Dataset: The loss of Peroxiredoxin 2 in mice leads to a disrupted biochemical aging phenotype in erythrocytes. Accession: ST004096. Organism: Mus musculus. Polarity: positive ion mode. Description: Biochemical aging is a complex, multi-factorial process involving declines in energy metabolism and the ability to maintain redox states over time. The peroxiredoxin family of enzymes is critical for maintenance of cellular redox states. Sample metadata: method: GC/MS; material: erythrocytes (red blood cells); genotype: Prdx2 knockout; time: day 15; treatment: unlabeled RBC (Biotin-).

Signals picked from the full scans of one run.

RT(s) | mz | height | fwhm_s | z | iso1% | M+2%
617 | 76.9 | 7.3e4 | 2 | - | - | -
619 | 69.1 | 6.5e4 | 2 | - | - | -
619 | 66.2 | 6.2e4 | 2 | - | - | -
619 | 133.0 | 7.8e4 | 7 | - | - | -
620 | 285.3 | 1.0e5 | 1 | - | - | -
620 | 129.1 | 7.8e4 | 1 | - | - | -
620 | 117.1 | 1.5e5 | 1 | - | - | -
620 | 74.1 | 9.9e4 | 2 | - | - | -
620 | 146.3 | 7.6e4 | 2 | - | - | -
620 | 116.2 | 6.2e4 | 2 | - | - | -
620 | 206.0 | 6.2e4 | 4 | - | - | -
621 | 206.6 | 2.0e5 | 1 | - | - | -
622 | 146.5 | 9.7e4 | 3 | - | - | -
622 | 96.1 | 7.9e4 | 3 | - | - | -
624 | 206.7 | 1.2e5 | 2 | - | - | -
624 | 327.8 | 7.4e4 | 1 | - | - | -
624 | 76.5 | 6.9e4 | 2 | - | - | -
625 | 156.0 | 8.6e4 | 2 | - | - | -
625 | 327.1 | 1.6e5 | 1 | - | - | -
625 | 405.1 | 1.1e5 | 2 | - | - | -
625 | 406.1 | 8.0e4 | 2 | 1 | 40 | -
625 | 253.1 | 7.4e4 | 2 | - | - | -
625 | 146.1 | 7.3e4 | 2 | - | - | -
625 | 133.1 | 9.7e4 | 1 | - | - | -
625 | 190.9 | 8.1e4 | 2 | - | - | -
627 | 209.3 | 7.7e4 | 1 | - | - | -
627 | 264.3 | 1.5e5 | 1 | - | - | -
627 | 149.1 | 1.3e5 | 2 | 1 | 20 | -
627 | 72.3 | 8.5e4 | 2 | - | - | -
628 | 208.1 | 1.6e5 | 6 | - | - | -
628 | 96.0 | 9.8e4 | 2 | - | - | -
628 | 205.2 | 7.3e4 | 2 | - | - | -
628 | 206.4 | 9.9e4 | 2 | - | - | -
630 | 133.0 | 9.5e4 | 3 | - | - | -
630 | 189.3 | 1.2e5 | 2 | - | - | -
631 | 518.3 | 2.9e5 | 1 | 1 | 50 | 29
631 | 428.4 | 2.6e5 | 1 | - | - | -
631 | 429.3 | 1.3e5 | 1 | 1 | 34 | -
631 | 148.1 | 1.2e5 | 1 | - | - | -
631 | 281.1 | 1.2e5 | 2 | - | - | -
631 | 171.2 | 7.5e4 | 2 | - | - | -
631 | 187.2 | 6.4e4 | 2 | - | - | -
631 | 72.1 | 2.4e5 | 1 | - | - | -
631 | 217.2 | 1.4e5 | 1 | - | - | -
631 | 174.2 | 8.5e4 | 2 | - | - | -
631 | 190.3 | 8.2e4 | 1 | - | - | -
631 | 100.0 | 6.7e4 | 2 | - | - | -
631 | 204.2 | 6.6e4 | 2 | - | - | -
631 | 332.6 | 6.4e4 | 2 | - | - | -
631 | 172.1 | 6.5e4 | 2 | - | - | -
633 | 191.1 | 7.2e4 | 10 | - | - | -
634 | 72.2 | 6.6e4 | 1 | - | - | -
636 | 132.4 | 7.0e4 | 3 | - | - | -
636 | 72.2 | 6.9e4 | 2 | - | - | -
636 | 76.9 | 1.5e5 | 1 | - | - | -
636 | 105.1 | 2.9e5 | 1 | - | - | -
636 | 55.1 | 2.8e5 | 1 | - | - | -
636 | 104.1 | 1.8e5 | 1 | - | - | -
636 | 77.5 | 1.8e5 | 2 | - | - | -
636 | 119.1 | 1.5e5 | 1 | - | - | -
636 | 89.3 | 1.3e5 | 2 | - | - | -
636 | 78.1 | 1.3e5 | 1 | - | - | -
636 | 71.1 | 1.3e5 | 2 | - | - | -
636 | 79.1 | 1.0e5 | 1 | - | - | -
636 | 117.0 | 1.0e5 | 1 | - | - | -
636 | 106.1 | 1.0e5 | 1 | 1 | 14 | -
636 | 103.2 | 1.0e5 | 2 | - | - | -
636 | 134.2 | 9.8e4 | 1 | - | - | -
636 | 56.1 | 9.5e4 | 1 | - | - | -
636 | 206.2 | 8.2e4 | 4 | - | - | -
636 | 70.0 | 7.1e4 | 2 | - | - | -
637 | 65.1 | 1.2e5 | 1 | - | - | -
637 | 69.1 | 1.2e5 | 1 | - | - | -
637 | 146.5 | 1.0e5 | 2 | - | - | -
637 | 299.1 | 8.7e4 | 2 | - | - | -
638 | 205.4 | 6.1e4 | 4 | - | - | -
638 | 146.4 | 9.3e4 | 2 | - | - | -
639 | 147.6 | 7.4e4 | 1 | - | - | -
639 | 92.1 | 6.4e4 | 1 | - | - | -
639 | 206.0 | 6.9e4 | 2 | - | - | -
640 | 206.5 | 1.2e5 | 3 | - | - | -
640 | 149.0 | 7.2e4 | 2 | - | - | -
640 | 205.8 | 7.4e4 | 3 | - | - | -
642 | 149.2 | 6.1e4 | 1 | - | - | -
643 | 154.2 | 2.5e5 | 2 | - | - | -
643 | 254.2 | 1.1e5 | 1 | - | - | -
644 | 153.6 | 8.1e4 | 1 | - | - | -
644 | 71.2 | 1.1e5 | 1 | - | - | -
644 | 229.3 | 1.1e5 | 1 | - | - | -
644 | 434.2 | 8.9e4 | 1 | - | - | -
644 | 200.2 | 2.4e5 | 1 | - | - | -
644 | 59.1 | 2.0e5 | 1 | - | - | -
644 | 100.1 | 2.0e5 | 1 | 1 | 12 | 28
644 | 228.1 | 1.9e5 | 1 | - | - | -
644 | 155.2 | 1.8e5 | 1 | - | - | -
644 | 86.1 | 1.7e5 | 1 | - | - | -
644 | 133.0 | 1.7e5 | 1 | - | - | -
644 | 129.2 | 1.5e5 | 1 | - | - | -
644 | 173.2 | 1.3e5 | 1 | - | - | -
644 | 214.1 | 1.3e5 | 1 | - | - | -
644 | 316.4 | 1.3e5 | 2 | - | - | -
644 | 130.1 | 1.2e5 | 1 | - | - | -
644 | 117.0 | 1.0e5 | 1 | - | - | -
644 | 114.0 | 9.9e4 | 1 | - | - | -
644 | 84.2 | 9.8e4 | 1 | - | - | -
644 | 132.0 | 9.7e4 | 1 | - | - | -
644 | 202.2 | 9.6e4 | 1 | 1 | 18 | -
644 | 191.0 | 9.0e4 | 2 | - | - | -
644 | 315.3 | 8.6e4 | 1 | - | - | -
644 | 219.1 | 8.0e4 | 2 | - | - | -
644 | 169.2 | 7.2e4 | 1 | - | - | -
644 | 76.5 | 6.6e4 | 1 | - | - | -
644 | 201.0 | 6.3e4 | 1 | - | - | -
644 | 151.2 | 6.2e4 | 2 | - | - | -
644 | 299.2 | 6.1e4 | 3 | - | - | -
644 | 131.0 | 1.4e5 | 1 | - | - | -
644 | 55.1 | 1.3e5 | 1 | - | - | -
644 | 88.1 | 1.2e5 | 1 | - | - | -
644 | 172.0 | 1.2e5 | 1 | - | - | -
644 | 115.2 | 1.1e5 | 1 | - | - | -
644 | 146.0 | 1.0e5 | 2 | - | - | -
644 | 217.4 | 9.8e4 | 1 | - | - | -
644 | 102.2 | 8.3e4 | 1 | - | - | -
644 | 116.0 | 7.1e4 | 1 | - | - | -
644 | 186.1 | 6.7e4 | 1 | - | - | -
644 | 218.3 | 6.7e4 | 2 | - | - | -
644 | 127.2 | 6.5e4 | 1 | - | - | -
644 | 67.2 | 6.4e4 | 1 | - | - | -
644 | 112.0 | 6.3e4 | 1 | - | - | -
644 | 140.2 | 6.2e4 | 1 | - | - | -
644 | 206.3 | 8.8e4 | 3 | - | - | -
646 | 96.5 | 6.1e4 | 2 | - | - | -
646 | 221.1 | 6.6e4 | 1 | - | - | -
648 | 281.2 | 1.1e5 | 6 | - | - | -
648 | 96.2 | 8.4e4 | 1 | - | - | -
648 | 117.1 | 7.0e4 | 1 | - | - | -
648 | 69.0 | 6.1e4 | 2 | - | - | -
648 | 66.2 | 6.8e4 | 2 | - | - | -
649 | 77.0 | 8.8e4 | 3 | - | - | -
649 | 146.4 | 9.5e4 | 4 | - | - | -
650 | 218.2 | 1.8e5 | 1 | 1 | 18 | 10
650 | 66.2 | 6.1e4 | 1 | - | - | -
650 | 191.1 | 7.3e4 | 3 | - | - | -
651 | 281.2 | 1.1e5 | 2 | - | - | -
652 | 209.2 | 7.9e4 | 2 | - | - | -
653 | 204.9 | 7.3e4 | 3 | - | - | -
653 | 74.2 | 7.0e4 | 4 | - | - | -
653 | 57.3 | 6.5e4 | 1 | - | - | -
653 | 299.2 | 6.3e4 | 2 | - | - | -
653 | 117.0 | 9.4e4 | 2 | 1 | 17 | -
653 | 75.9 | 6.3e4 | 1 | - | - | -
653 | 129.1 | 7.8e4 | 1 | - | - | -
654 | 96.0 | 6.4e4 | 2 | - | - | -
655 | 209.1 | 8.7e4 | 2 | - | - | -
655 | 69.0 | 6.6e4 | 1 | - | - | -
655 | 133.1 | 8.2e4 | 5 | - | - | -
655 | 72.1 | 6.3e4 | 4 | - | - | -
656 | 206.3 | 9.0e4 | 4 | - | - | -
657 | 299.1 | 7.2e4 | 3 | 1 | 29 | -
657 | 96.0 | 7.1e4 | 4 | - | - | -
657 | 69.2 | 6.8e4 | 1 | - | - | -
657 | 217.2 | 1.1e5 | 1 | - | - | -
657 | 209.1 | 1.0e5 | 1 | - | - | -
657 | 193.2 | 9.4e4 | 1 | - | - | -
658 | 149.1 | 1.8e5 | 2 | 1 | 11 | -
658 | 72.5 | 9.3e4 | 3 | - | - | -
658 | 133.2 | 8.4e4 | 2 | 1 | 17 | -
659 | 96.1 | 7.2e4 | 2 | - | - | -
661 | 206.0 | 6.3e4 | 1 | - | - | -
663 | 208.1 | 1.4e5 | 16 | - | - | -
663 | 209.1 | 7.4e4 | 3 | - | - | -
663 | 74.7 | 9.3e4 | 3 | - | - | -
664 | 191.3 | 7.7e4 | 2 | - | - | -
665 | 206.1 | 8.1e4 | 2 | - | - | -
665 | 146.6 | 1.9e5 | 2 | - | - | -
666 | 193.2 | 6.8e4 | 1 | - | - | -
666 | 197.2 | 8.6e4 | 1 | - | - | -
666 | 221.3 | 7.4e4 | 1 | - | - | -
666 | 135.1 | 6.7e4 | 1 | - | - | -
667 | 217.3 | 1.4e5 | 1 | - | - | -
667 | 72.6 | 1.4e5 | 3 | - | - | -
667 | 96.1 | 1.1e5 | 2 | - | - | -
667 | 280.9 | 7.2e4 | 1 | - | - | -
667 | 208.9 | 6.7e4 | 2 | - | - | -
668 | 148.1 | 8.0e4 | 3 | - | - | -
669 | 191.1 | 9.9e4 | 2 | - | - | -
669 | 149.2 | 6.6e4 | 1 | - | - | -
669 | 217.2 | 6.4e4 | 1 | - | - | -
670 | 205.3 | 6.6e4 | 2 | - | - | -
670 | 77.0 | 1.1e5 | 3 | - | - | -
671 | 206.6 | 1.3e5 | 2 | - | - | -
672 | 132.9 | 6.6e4 | 5 | - | - | -
673 | 209.4 | 6.4e4 | 2 | - | - | -
675 | 95.9 | 7.8e4 | 3 | - | - | -
676 | 76.1 | 7.9e4 | 1 | - | - | -
676 | 191.1 | 1.0e5 | 2 | - | - | -
677 | 66.1 | 6.7e4 | 2 | - | - | -
678 | 192.2 | 6.6e4 | 2 | - | - | -
678 | 72.3 | 6.2e4 | 1 | - | - | -
680 | 96.2 | 7.5e4 | 2 | - | - | -
681 | 268.9 | 9.2e4 | 1 | - | - | -
681 | 59.1 | 7.0e4 | 2 | - | - | -
681 | 312.4 | 2.8e5 | 1 | - | - | -
681 | 201.2 | 1.6e5 | 1 | - | - | -
681 | 115.2 | 1.2e5 | 1 | - | - | -
681 | 185.2 | 1.1e5 | 1 | 1 | 21 | -
681 | 83.1 | 8.5e4 | 1 | - | - | -
681 | 159.1 | 8.2e4 | 1 | 1 | 16 | -
681 | 81.0 | 7.6e4 | 1 | - | - | -
681 | 171.1 | 7.4e4 | 1 | - | - | -
681 | 285.3 | 7.2e4 | 1 | - | - | -
682 | 69.1 | 2.8e5 | 1 | - | - | -
682 | 128.3 | 2.3e5 | 1 | - | - | -
682 | 206.7 | 2.0e5 | 2 | - | - | -
682 | 133.2 | 2.0e5 | 1 | - | - | -
682 | 130.1 | 1.9e5 | 1 | - | - | -
682 | 56.1 | 1.6e5 | 1 | - | - | -
682 | 71.1 | 1.4e5 | 1 | - | - | -
682 | 70.1 | 1.3e5 | 1 | - | - | -
682 | 95.1 | 1.2e5 | 2 | - | - | -
682 | 143.1 | 1.0e5 | 2 | - | - | -
682 | 269.4 | 9.1e4 | 1 | - | - | -
682 | 61.1 | 8.1e4 | 1 | - | - | -
682 | 98.2 | 7.4e4 | 1 | - | - | -
682 | 60.4 | 7.4e4 | 1 | - | - | -
682 | 146.0 | 6.9e4 | 3 | - | - | -
682 | 105.2 | 6.6e4 | 1 | - | - | -
682 | 299.2 | 6.4e4 | 2 | - | - | -
682 | 58.2 | 6.2e4 | 1 | - | - | -
682 | 86.1 | 6.1e4 | 2 | - | - | -
682 | 144.1 | 9.8e4 | 2 | - | - | -
682 | 67.1 | 9.3e4 | 2 | - | - | -
683 | 206.2 | 1.1e5 | 1 | - | - | -
683 | 191.1 | 8.2e4 | 8 | - | - | -
683 | 193.2 | 6.1e4 | 1 | - | - | -
684 | 209.3 | 8.6e4 | 2 | - | - | -
685 | 147.4 | 1.7e5 | 2 | - | - | -
686 | 208.2 | 1.7e5 | 4 | - | - | -
687 | 209.2 | 9.1e4 | 1 | - | - | -
687 | 74.1 | 8.9e4 | 2 | - | - | -
687 | 313.3 | 6.2e4 | 1 | - | - | -
688 | 72.6 | 1.7e5 | 1 | - | - | -
688 | 96.1 | 8.4e4 | 2 | - | - | -
688 | 281.1 | 9.5e4 | 2 | - | - | -
689 | 206.3 | 7.7e4 | 2 | - | - | -
690 | 299.1 | 9.5e4 | 4 | - | - | -
690 | 193.1 | 6.4e4 | 2 | - | - | -
690 | 133.1 | 9.3e4 | 3 | - | - | -
692 | 76.2 | 6.1e4 | 2 | - | - | -
692 | 74.1 | 7.9e4 | 4 | - | - | -
692 | 192.6 | 7.8e4 | 2 | - | - | -
692 | 148.1 | 7.7e4 | 3 | - | - | -
692 | 149.2 | 6.4e4 | 2 | - | - | -
692 | 317.9 | 1.4e5 | 1 | - | - | -
693 | 305.2 | 3.0e5 | 1 | 1 | 30 | 11
693 | 191.1 | 2.5e5 | 1 | 1 | 20 | -
693 | 318.4 | 1.5e5 | 1 | - | - | -
693 | 204.2 | 1.1e5 | 1 | - | - | -
693 | 265.2 | 6.7e4 | 1 | - | - | -
693 | 132.6 | 9.3e4 | 2 | - | - | -
693 | 129.2 | 7.0e4 | 1 | - | - | -
693 | 72.2 | 6.6e4 | 3 | - | - | -
693 | 93.2 | 6.3e4 | 2 | - | - | -
694 | 280.7 | 8.5e4 | 2 | - | - | -
696 | 95.4 | 8.3e4 | 2 | - | - | -
696 | 74.9 | 1.6e5 | 3 | - | - | -
697 | 99.9 | 6.6e4 | 2 | - | - | -
697 | 133.2 | 2.7e5 | 1 | - | - | -
697 | 119.1 | 1.6e5 | 1 | - | - | -
697 | 77.1 | 1.5e5 | 2 | - | - | -
697 | 65.1 | 1.4e5 | 1 | - | - | -
697 | 79.1 | 1.4e5 | 1 | - | - | -
697 | 88.9 | 1.3e5 | 1 | - | - | -
697 | 72.2 | 1.1e5 | 4 | - | - | -
697 | 54.4 | 8.6e4 | 1 | - | - | -
697 | 85.2 | 8.0e4 | 1 | - | - | -
697 | 67.0 | 7.8e4 | 1 | - | - | -
697 | 132.1 | 7.7e4 | 2 | - | - | -
697 | 273.3 | 6.9e4 | 1 | - | - | -
697 | 71.1 | 3.0e5 | 1 | - | - | -
697 | 132.7 | 2.8e5 | 1 | - | - | -
697 | 104.1 | 2.6e5 | 1 | - | - | -
697 | 78.1 | 2.4e5 | 1 | - | - | -
697 | 56.2 | 2.1e5 | 1 | - | - | -
697 | 117.1 | 1.7e5 | 1 | - | - | -
697 | 69.0 | 1.7e5 | 1 | - | - | -
697 | 70.2 | 1.2e5 | 2 | - | - | -
697 | 82.9 | 9.0e4 | 1 | - | - | -
697 | 115.1 | 8.5e4 | 1 | - | - | -
697 | 97.1 | 7.3e4 | 1 | - | - | -
697 | 103.2 | 7.2e4 | 2 | - | - | -
697 | 84.1 | 6.5e4 | 2 | - | - | -
697 | 120.3 | 6.2e4 | 1 | - | - | -
698 | 76.8 | 1.4e5 | 2 | - | - | -
698 | 96.1 | 9.2e4 | 2 | - | - | -
698 | 146.2 | 7.0e4 | 3 | - | - | -
699 | 191.1 | 8.3e4 | 2 | - | - | -
700 | 299.2 | 7.8e4 | 2 | - | - | -
701 | 280.8 | 8.1e4 | 2 | - | - | -
702 | 74.1 | 7.1e4 | 5 | - | - | -
702 | 148.1 | 6.4e4 | 8 | - | - | -
703 | 281.2 | 1.3e5 | 3 | - | - | -
703 | 96.0 | 7.8e4 | 1 | - | - | -
704 | 267.1 | 7.1e4 | 1 | - | - | -
704 | 66.1 | 6.1e4 | 2 | - | - | -
705 | 190.8 | 9.3e4 | 2 | - | - | -
705 | 69.1 | 6.2e4 | 1 | - | - | -
705 | 149.0 | 7.4e4 | 2 | - | - | -
706 | 209.1 | 7.9e4 | 4 | - | - | -
706 | 93.0 | 6.5e4 | 3 | - | - | -
707 | 135.0 | 8.1e4 | 1 | - | - | -
707 | 117.1 | 6.3e4 | 2 | - | - | -
707 | 341.1 | 7.2e4 | 1 | - | - | -
707 | 193.1 | 6.3e4 | 4 | - | - | -
708 | 146.4 | 1.2e5 | 2 | - | - | -
708 | 69.0 | 6.3e4 | 2 | - | - | -
708 | 96.1 | 6.4e4 | 5 | - | - | -
709 | 209.2 | 8.7e4 | 4 | 1 | 15 | -
709 | 191.1 | 6.2e4 | 3 | - | - | -
709 | 72.3 | 8.7e4 | 2 | - | - | -
710 | 327.3 | 1.7e5 | 1 | 1 | 22 | 11
710 | 74.1 | 7.9e4 | 1 | - | - | -
710 | 206.4 | 1.1e5 | 4 | - | - | -
710 | 205.2 | 6.5e4 | 1 | - | - | -
711 | 147.5 | 7.8e4 | 1 | - | - | -
711 | 146.9 | 2.2e5 | 1 | - | - | -
712 | 146.4 | 8.1e4 | 2 | - | - | -
713 | 95.2 | 6.8e4 | 1 | - | - | -
713 | 221.2 | 6.4e4 | 2 | - | - | -
714 | 77.2 | 6.8e4 | 4 | - | - | -
714 | 148.0 | 8.4e4 | 4 | - | - | -
715 | 206.3 | 9.3e4 | 3 | - | - | -
715 | 297.2 | 1.3e5 | 1 | - | - | -
715 | 227.2 | 9.8e4 | 1 | - | - | -
715 | 74.1 | 9.4e4 | 3 | - | - | -
715 | 315.2 | 8.4e4 | 1 | - | - | -
715 | 387.3 | 8.4e4 | 1 | - | - | -
715 | 280.7 | 7.2e4 | 3 | - | - | -
716 | 211.1 | 2.0e5 | 1 | 1 | 25 | 7
716 | 296.5 | 6.3e4 | 1 | - | - | -
716 | 299.4 | 1.1e5 | 2 | - | - | -
716 | 191.1 | 8.4e4 | 5 | - | - | -
718 | 193.2 | 6.2e4 | 1 | - | - | -
719 | 149.2 | 7.1e4 | 1 | - | - | -
719 | 55.1 | 6.1e4 | 1 | - | - | -
719 | 146.3 | 8.9e4 | 2 | - | - | -
719 | 206.5 | 1.8e5 | 2 | - | - | -
720 | 96.1 | 6.9e4 | 5 | - | - | -
720 | 283.1 | 6.6e4 | 1 | 1 | 25 | 28
720 | 221.3 | 6.2e4 | 2 | - | - | -
720 | 74.1 | 1.7e5 | 2 | - | - | -
720 | 209.1 | 1.1e5 | 5 | - | - | -
721 | 227.1 | 1.9e5 | 1 | - | - | -
721 | 133.0 | 1.4e5 | 2 | - | - | -
721 | 342.3 | 1.4e5 | 2 | - | - | -
721 | 243.2 | 1.0e5 | 1 | - | - | -
721 | 341.4 | 9.8e4 | 1 | - | - | -
721 | 343.2 | 9.1e4 | 1 | - | - | -
721 | 216.9 | 8.1e4 | 3 | - | - | -
721 | 205.3 | 7.8e4 | 2 | - | - | -
721 | 368.7 | 6.9e4 | 1 | - | - | -
721 | 242.2 | 6.3e4 | 1 | - | - | -
721 | 315.2 | 2.1e5 | 1 | 1 | 28 | -
721 | 211.1 | 1.9e5 | 1 | 1 | 23 | -
721 | 191.1 | 1.1e5 | 2 | - | - | -
721 | 203.9 | 9.0e4 | 1 | - | - | -
721 | 217.2 | 8.0e4 | 2 | - | - | -
721 | 317.2 | 7.1e4 | 1 | - | - | -
721 | 369.3 | 6.7e4 | 1 | - | - | -
721 | 255.2 | 6.6e4 | 1 | - | - | -
721 | 156.0 | 6.6e4 | 1 | - | - | -
721 | 192.1 | 6.5e4 | 2 | - | - | -
721 | 72.3 | 2.4e5 | 2 | - | - | -
722 | 66.0 | 6.8e4 | 3 | - | - | -
722 | 93.1 | 9.8e4 | 3 | - | - | -
722 | 128.6 | 7.1e4 | 2 | - | - | -
722 | 337.3 | 1.2e5 | 1 | - | - | -
722 | 77.0 | 1.1e5 | 3 | - | - | -
722 | 79.2 | 7.4e4 | 2 | - | - | -
722 | 109.1 | 6.4e4 | 2 | - | - | -
722 | 121.2 | 6.3e4 | 1 | - | - | -
723 | 135.1 | 6.3e4 | 1 | - | - | -
723 | 94.4 | 6.3e4 | 2 | - | - | -
723 | 55.2 | 2.5e5 | 3 | - | - | -
723 | 95.1 | 9.7e4 | 3 | - | - | -
723 | 77.2 | 9.0e4 | 1 | - | - | -
723 | 68.2 | 8.8e4 | 2 | - | - | -
723 | 202.2 | 8.0e4 | 1 | - | - | -
723 | 123.1 | 8.0e4 | 1 | - | - | -
723 | 222.3 | 7.7e4 | 1 | - | - | -
724 | 339.5 | 3.0e5 | 3 | 1 | 30 | -
724 | 67.2 | 2.2e5 | 1 | - | - | -
724 | 96.2 | 2.2e5 | 1 | - | - | -
724 | 145.2 | 2.1e5 | 1 | - | - | -
724 | 74.1 | 2.0e5 | 2 | - | - | -
724 | 81.0 | 1.8e5 | 1 | - | - | -
724 | 56.0 | 1.3e5 | 1 | - | - | -
724 | 132.0 | 1.3e5 | 1 | - | - | -
724 | 76.1 | 1.2e5 | 1 | - | - | -
724 | 97.2 | 1.2e5 | 1 | - | - | -
